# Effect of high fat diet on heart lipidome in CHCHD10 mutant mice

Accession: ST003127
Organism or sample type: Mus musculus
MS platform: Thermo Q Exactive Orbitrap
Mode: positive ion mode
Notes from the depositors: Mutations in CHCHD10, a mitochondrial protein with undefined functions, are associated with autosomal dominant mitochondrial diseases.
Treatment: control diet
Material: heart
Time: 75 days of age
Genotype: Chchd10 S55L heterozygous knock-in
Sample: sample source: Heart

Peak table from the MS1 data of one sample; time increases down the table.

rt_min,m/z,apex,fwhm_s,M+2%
17.85,816.5869,1.6e6,5,-
17.85,807.6046,8.9e5,6,-
17.85,750.5999,7.7e5,6,-
17.87,832.5851,3.7e6,13,-
17.87,591.5334,1.2e6,6,-
17.87,853.5748,6.3e5,7,-
17.88,872.5531,3.4e6,17,-
17.88,754.5392,2.2e6,9,-
17.88,937.5782,1.5e6,8,-
17.94,859.5903,1.3e6,9,-
17.94,626.5204,1.0e6,10,-
17.94,592.5384,4.5e5,13,-
17.96,873.5568,2.2e6,17,-
17.98,788.5144,2.9e6,14,-
17.98,818.5708,1.9e6,9,-
17.98,863.6254,1.5e6,8,-
17.98,892.6547,1.4e6,14,-
18.00,924.5977,3.9e6,9,-
18.00,625.5194,3.5e6,9,-
18.00,609.5242,2.2e6,9,-
18.00,341.3045,9.0e5,5,-
18.02,610.5281,1.5e6,7,-
18.02,652.5370,9.8e5,7,-
18.02,800.5553,9.3e5,8,-
18.02,747.5723,8.4e5,6,-
18.02,703.5762,7.0e5,7,-
18.02,635.5375,4.2e5,9,-
18.04,780.5898,2.4e6,10,-
18.04,874.5576,1.1e6,8,-
18.06,570.5471,2.9e6,10,-
18.06,651.5342,1.4e6,12,-
18.06,692.5228,1.1e6,8,-
18.06,672.5398,6.1e5,7,-
18.08,733.5471,3.3e6,10,-
18.08,814.5300,2.7e6,8,-
18.08,718.5344,9.1e5,8,-
18.08,388.3414,5.9e5,15,-
18.08,848.5564,5.9e5,8,-
18.10,704.5209,1.5e6,8,-
18.10,705.5881,8.3e5,6,-
18.10,732.5489,7.3e5,7,-
18.10,628.5384,6.0e5,7,-
18.10,904.5893,5.8e5,7,-
18.12,686.5547,1.1e6,7,-
18.12,844.6177,8.6e5,6,-
18.12,532.4098,5.6e5,8,-
18.13,806.6047,2.4e6,8,-
18.13,762.4841,1.4e6,5,-
18.13,862.5588,1.2e6,7,-
18.13,849.6174,1.1e6,10,-
18.13,782.6027,1.1e6,12,-
18.13,825.6458,9.9e5,7,-
18.15,583.5081,2.9e6,9,-
18.15,863.6337,2.8e6,12,-
18.15,730.5384,2.7e6,12,-
18.15,802.5583,1.1e6,9,-
18.15,776.5202,9.2e5,5,-
18.17,780.5531,3.4e6,10,-
18.17,674.5130,1.8e6,8,-
18.17,896.5986,1.6e6,9,-
18.17,502.2922,9.8e5,6,-
18.19,361.2730,1.3e6,6,-
18.19,484.2817,1.1e6,8,-
18.19,547.3980,4.1e5,7,-
18.21,757.6216,2.3e6,9,-
18.21,788.5439,1.0e6,14,-
18.23,700.5701,3.6e6,7,-
18.23,781.5547,1.7e6,13,-
18.25,864.5723,3.5e6,10,-
18.27,771.5711,1.4e6,21,-
18.27,888.5638,1.1e6,10,-
18.29,745.5606,1.4e6,8,-
18.31,495.5260,2.2e6,7,-
18.33,530.5411,2.5e6,8,-
18.38,932.6220,2.5e6,10,-
18.40,900.5954,2.7e6,10,-
18.40,509.5040,9.3e5,11,-
18.42,848.5558,3.0e6,10,-
18.44,1087.7389,3.6e6,8,-
18.44,631.5648,3.2e6,6,-
18.44,858.5958,2.0e6,10,-
18.44,846.6364,1.7e6,9,-
18.44,909.6229,1.7e6,6,-
18.46,797.6190,2.2e6,8,-
18.46,627.5342,9.6e5,11,-
18.48,706.5738,2.3e6,8,-
18.48,531.4076,1.8e6,13,-
18.48,906.6053,8.4e5,7,-
18.50,369.3513,3.1e6,8,-
18.50,830.5071,2.5e6,6,-
18.50,773.5878,2.4e6,9,-
18.52,893.6724,3.9e6,8,-
18.52,879.6568,1.9e6,5,-
18.54,792.6507,3.4e6,5,-
18.57,383.3304,2.5e6,3,-
18.57,757.5540,1.7e6,8,-
18.69,1190.8852,2.6e6,8,-
18.73,798.5964,4.0e6,9,-
18.73,383.3305,5.8e5,10,-
18.75,764.5592,2.5e6,8,-
18.77,772.5231,3.8e6,6,-
18.77,802.5717,3.4e6,7,-
18.77,772.5833,1.9e6,6,-
18.78,703.5441,1.8e6,7,-
18.82,740.5214,3.4e6,8,-
18.82,756.5502,2.5e6,8,-
18.82,682.5384,1.8e6,10,-
18.82,832.5819,1.5e6,5,-
18.82,851.6315,9.3e5,5,-
18.84,888.6455,1.6e6,7,-
18.84,531.5476,1.2e6,16,-
18.84,391.2841,1.2e6,3,-
18.86,736.5752,2.8e6,15,-
18.86,748.5253,1.9e6,13,-
18.86,372.3189,1.5e6,6,-
18.88,732.6077,2.7e6,13,-
18.88,806.6015,9.5e5,5,-
18.90,785.5873,2.4e6,11,-
18.90,747.5628,2.4e6,9,-
18.90,784.6635,2.2e6,9,-
18.90,513.5367,1.8e6,15,-
18.90,856.6581,1.6e6,10,-
18.90,532.5516,5.0e5,9,-
18.92,700.5721,1.9e6,6,-
18.94,806.5088,2.5e6,13,-
18.96,764.5600,2.4e6,7,-
18.96,820.5824,1.5e6,10,-
18.96,657.5800,1.4e6,11,-
18.98,804.5873,2.4e6,8,-
18.98,855.6571,1.7e6,13,-
18.99,858.5966,3.0e6,15,-
18.99,669.3338,1.6e6,9,-
18.99,934.6346,1.6e6,7,-
18.99,653.5489,1.5e6,10,-
18.99,721.5820,1.5e6,7,-
19.01,728.6007,1.2e6,7,-
19.05,850.5715,3.0e6,9,-
19.05,766.5708,1.9e6,20,-
19.05,833.5860,7.5e5,7,-
19.07,822.5968,1.2e6,6,-
19.09,383.3303,3.1e5,6,-
19.13,866.5870,1.3e6,6,-
19.13,560.5015,1.0e6,13,-
19.13,808.6204,9.8e5,7,-
19.15,782.5114,3.4e6,15,-
19.15,829.6767,1.8e6,9,-
19.15,754.6174,1.2e6,5,-
19.15,1178.7612,1.0e6,17,-
19.19,385.2731,4.3e5,9,-
19.21,802.5745,3.3e6,10,-
19.21,831.6543,1.9e6,11,-
19.21,611.5405,1.5e6,8,-
19.21,790.5633,9.4e5,23,-
19.21,512.3123,4.2e5,7,-
19.22,658.5389,3.9e6,10,-
19.22,522.5973,1.8e6,9,-
19.22,714.5450,1.5e6,9,-
19.22,635.5394,1.2e6,9,-
19.22,814.5135,7.9e5,5,-
19.22,743.5738,6.7e5,11,-
19.24,776.6329,1.5e6,8,-
19.24,727.5469,1.2e6,10,-
19.24,842.5874,9.6e5,11,-
19.24,547.4720,9.3e5,8,-
19.24,1161.7304,8.4e5,20,-
19.24,877.6767,6.6e5,9,-
19.26,774.5433,3.1e6,11,-
19.26,1004.7949,7.9e5,12,-
19.28,888.6458,2.0e6,10,-
19.28,787.6786,1.1e6,8,-
19.30,798.5978,9.6e5,5,-
19.30,684.5548,6.9e5,10,-
19.32,768.5851,2.3e6,12,-
19.32,876.5862,2.1e6,8,-
19.32,742.5725,1.2e6,14,-
19.32,824.5551,1.0e6,14,-
19.32,832.5826,9.5e5,15,-
19.32,791.5380,6.7e5,8,-
19.34,573.4875,8.8e5,14,-
19.34,868.6026,8.7e5,18,-
19.34,848.6493,7.9e5,16,-
19.36,586.5202,1.4e6,8,-
19.38,766.6103,3.9e6,10,-
19.38,812.6781,1.3e6,7,-
19.38,850.5713,9.3e5,10,-
19.38,776.6102,7.8e5,13,-
19.38,1162.7361,7.7e5,3,-
19.38,792.5885,7.6e5,16,-
19.40,764.5601,2.5e6,6,-
19.40,795.6486,2.1e6,8,-
19.40,881.6751,1.1e6,7,-
19.40,388.3415,8.0e5,15,-
19.40,720.5538,4.0e5,10,-
19.42,832.5216,2.6e6,12,30
19.42,812.5506,1.5e6,10,-
19.42,804.5863,1.2e6,12,-
19.42,795.5096,1.2e6,8,-
19.42,813.5388,1.1e6,10,-
19.42,391.2835,1.1e6,18,-
19.42,808.6211,9.5e5,14,-
